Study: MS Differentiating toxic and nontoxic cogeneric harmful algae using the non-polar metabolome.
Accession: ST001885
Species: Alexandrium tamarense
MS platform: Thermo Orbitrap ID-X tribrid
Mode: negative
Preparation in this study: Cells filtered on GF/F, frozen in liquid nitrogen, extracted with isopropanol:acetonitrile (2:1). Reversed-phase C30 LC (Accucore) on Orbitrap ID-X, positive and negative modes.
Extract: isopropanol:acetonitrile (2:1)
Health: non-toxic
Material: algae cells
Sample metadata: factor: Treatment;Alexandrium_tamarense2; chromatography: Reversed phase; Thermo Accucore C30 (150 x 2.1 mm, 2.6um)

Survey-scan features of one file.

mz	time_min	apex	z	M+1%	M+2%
411.239	1.13	3.5e5	1	23	-
515.243	1.13	1.8e5	-	-	-
407.169	1.13	1.4e5	-	-	-
575.286	1.13	2.3e5	-	-	-
807.490	1.13	2.2e5	-	-	-
337.238	1.13	1.9e5	-	-	-
239.129	1.14	2.5e5	-	-	-
719.340	1.15	2.3e5	-	-	-
611.262	1.15	2.0e5	1	34	34
195.139	1.15	1.4e5	-	-	-
427.234	1.16	3.1e5	1	29	-
309.153	1.16	1.4e5	-	-	-
297.207	1.17	3.5e5	-	-	-
1123.649	1.17	1.7e5	1	71	43
269.130	1.17	1.7e5	-	-	-
199.805	1.18	6.9e5	-	-	-
499.172	1.18	5.9e5	1	29	-
421.155	1.18	3.1e5	1	20	-
201.802	1.18	1.9e5	-	-	-
275.166	1.18	1.4e5	-	-	-
677.281	1.18	1.4e5	-	-	-
341.233	1.19	7.4e5	1	25	-
575.210	1.19	2.4e5	1	32	-
299.223	1.19	1.7e5	-	-	-
367.249	1.20	3.5e5	-	-	-
801.288	1.20	2.1e5	1	52	-
427.270	1.20	2.1e5	-	-	-
687.310	1.20	1.6e5	1	46	-
723.375	1.20	1.6e5	-	-	-
497.196	1.22	1.4e5	-	-	-
325.202	1.23	4.1e5	1	24	-
399.158	1.23	1.7e5	-	-	-
289.181	1.25	2.9e5	-	-	-
477.175	1.25	2.8e5	-	-	-
684.342	1.25	2.6e5	1	33	-
255.197	1.25	2.4e5	1	19	-
441.286	1.25	2.2e5	-	-	-
461.219	1.25	2.0e5	1	42	-
413.255	1.25	2.8e5	-	-	-
399.275	1.25	2.8e5	-	-	-
383.244	1.25	2.6e5	-	-	-
502.339	1.26	1.8e5	-	-	-
357.207	1.26	1.7e5	-	-	-
371.244	1.27	2.0e5	-	-	-
453.250	1.27	1.8e5	-	-	-
429.250	1.28	2.7e5	-	-	-
562.956	1.29	5.5e5	-	-	-
1279.628	1.29	1.9e5	1	84	27
711.318	1.29	1.7e5	-	-	-
208.098	1.30	2.6e5	1	19	-
397.260	1.30	2.3e5	-	-	-
1119.645	1.30	1.5e5	1	62	-
787.337	1.31	4.9e5	1	40	-
293.140	1.31	4.2e5	-	-	-
673.344	1.31	4.0e5	1	40	-
437.255	1.31	1.7e5	-	-	-
391.216	1.31	1.5e5	-	-	-
329.233	1.31	1.4e5	-	-	-
709.321	1.32	5.6e5	1	36	-
355.249	1.32	4.2e5	-	-	-
554.333	1.32	2.1e5	1	38	-
413.291	1.32	2.0e5	1	25	-
463.234	1.32	1.9e5	1	36	-
577.226	1.32	1.9e5	1	38	-
511.329	1.32	1.4e5	-	-	-
415.270	1.33	2.3e5	-	-	-
323.223	1.33	2.2e5	1	28	-
833.328	1.33	1.9e5	1	42	-
1393.701	1.33	1.4e5	1	70	42
359.222	1.34	1.8e5	1	37	-
437.291	1.34	1.4e5	-	-	-
353.233	1.35	3.6e5	-	-	-
381.264	1.35	3.2e5	1	27	-
495.334	1.35	2.0e5	1	45	-
311.223	1.36	6.1e5	-	-	-
369.264	1.36	4.7e5	-	-	-
327.254	1.37	5.9e5	1	25	-
343.249	1.37	2.5e5	-	-	-
309.207	1.37	2.0e5	-	-	-
543.282	1.37	1.5e5	1	27	-
455.302	1.37	2.2e5	-	-	-
624.271	1.38	2.2e5	-	-	-
294.216	1.38	1.4e5	-	-	-
527.254	1.39	8.6e5	1	28	-
833.403	1.39	5.9e5	1	39	10
579.242	1.39	3.0e5	-	-	-
453.242	1.39	1.8e5	-	-	-
558.289	1.39	1.4e5	-	-	-
509.277	1.40	3.9e5	-	-	-
370.268	1.40	1.5e5	-	-	-
461.276	1.41	6.6e5	1	24	-
536.345	1.41	5.1e5	1	21	-
415.249	1.41	3.4e5	-	-	-
1065.565	1.41	1.4e5	1	64	-
545.254	1.42	9.1e5	1	32	33
197.808	1.42	2.0e5	-	-	-
469.237	1.42	1.9e5	1	33	-
195.811	1.42	1.9e5	-	-	-
623.268	1.43	8.4e5	-	-	-
465.250	1.43	3.2e5	-	-	-
572.271	1.43	1.9e5	1	28	-
461.255	1.43	1.8e5	-	-	-
577.247	1.43	1.8e5	-	-	-
277.145	1.43	1.6e5	-	-	-
391.216	1.43	1.5e5	-	-	-
529.259	1.43	1.5e5	-	-	-
669.258	1.44	6.3e5	1	36	10
293.213	1.44	5.9e5	-	-	-
200.859	1.44	1.8e5	-	-	-
325.238	1.45	8.4e5	1	24	-
821.452	1.45	2.8e5	1	48	-
395.280	1.45	2.7e5	1	29	-
625.232	1.45	1.9e5	1	32	-
835.467	1.45	1.7e5	1	45	-
485.313	1.45	1.7e5	-	-	-
291.197	1.46	5.0e5	1	25	-
558.327	1.46	2.4e5	-	-	-
411.275	1.46	2.1e5	-	-	-
168.836	1.46	1.9e5	-	-	-
593.242	1.46	1.8e5	1	44	-
477.323	1.46	1.4e5	1	43	-
321.174	1.47	3.5e5	1	21	26
645.343	1.47	2.3e5	1	30	-
317.212	1.47	2.1e5	-	-	-
533.209	1.48	1.9e5	1	27	49
547.254	1.49	1.6e5	-	-	-
612.953	1.49	5.6e5	1	12	-
478.272	1.49	2.0e5	1	32	-
837.483	1.49	1.4e5	1	62	-
309.174	1.50	6.6e5	1	20	-
279.164	1.50	1.4e5	-	-	-
547.269	1.51	8.0e5	1	27	31
511.292	1.51	3.2e5	1	43	-
721.365	1.51	2.9e5	-	-	-
289.181	1.52	4.6e5	-	-	-
823.467	1.52	4.3e5	1	52	-
536.233	1.52	2.3e5	-	-	-
574.286	1.52	1.4e5	-	-	-
671.274	1.53	6.9e5	1	32	-
422.255	1.53	3.9e5	1	23	-
933.434	1.53	1.9e5	1	42	-
233.155	1.53	1.6e5	-	-	-
1365.976	1.53	1.6e5	-	-	-
475.198	1.53	1.4e5	-	-	-
405.228	1.53	1.4e5	-	-	-
546.743	1.54	2.1e5	-	-	-
275.202	1.54	1.7e5	-	-	-
589.174	1.54	1.6e5	1	33	-
671.349	1.55	3.7e5	1	40	-
490.243	1.55	3.1e5	1	24	-
1018.632	1.55	2.9e5	1	58	21
556.349	1.55	2.7e5	-	-	-
543.186	1.55	2.6e5	1	28	-
376.249	1.55	1.7e5	-	-	-
429.192	1.55	1.4e5	-	-	-
543.750	1.56	2.6e5	-	-	-
540.749	1.57	8.8e5	1	19	-
544.745	1.57	7.9e5	1	18	-
538.751	1.57	2.5e5	-	-	-
496.306	1.58	1.4e5	-	-	-
409.296	1.59	3.4e5	-	-	-
574.320	1.59	2.0e5	1	33	-
446.313	1.60	3.3e5	-	-	-
481.258	1.60	1.8e5	1	29	-
675.247	1.61	1.9e5	-	-	-
359.222	1.61	1.8e5	-	-	-
353.200	1.61	4.2e5	-	-	-
341.212	1.61	3.7e5	-	-	-
259.002	1.61	1.5e5	-	-	-
629.257	1.63	6.7e5	1	33	-
291.008	1.65	1.3e5	-	-	-
562.253	1.67	5.0e5	1	35	-
497.232	1.68	4.5e5	-	-	-
651.300	1.68	3.1e5	1	35	-
397.227	1.68	2.3e5	-	-	-
293.213	1.68	1.6e5	-	-	-
435.312	1.69	4.9e5	1	28	-
249.150	1.69	1.9e5	-	-	-
489.308	1.69	1.8e5	1	35	-
546.345	1.70	6.1e5	1	43	-
397.238	1.70	3.7e5	-	-	-
771.381	1.70	2.4e5	-	-	-
464.256	1.70	2.2e5	-	-	-
405.017	1.70	1.6e5	-	-	-
415.270	1.70	1.4e5	-	-	-
596.335	1.71	6.3e5	1	34	30
439.307	1.71	3.7e5	1	29	-
427.307	1.71	3.3e5	-	-	-
371.280	1.71	3.1e5	1	23	-
425.291	1.71	2.6e5	-	-	-
446.245	1.71	1.6e5	-	-	-
411.254	1.71	1.6e5	-	-	-
397.296	1.72	7.7e5	1	29	-
886.551	1.72	7.2e5	1	45	16
674.352	1.72	6.6e5	1	34	-
365.269	1.72	3.8e5	1	27	-
455.338	1.72	3.6e5	1	33	-
788.975	1.72	2.7e5	1	25	-
422.328	1.72	1.4e5	-	-	-
323.013	1.72	1.4e5	-	-	-
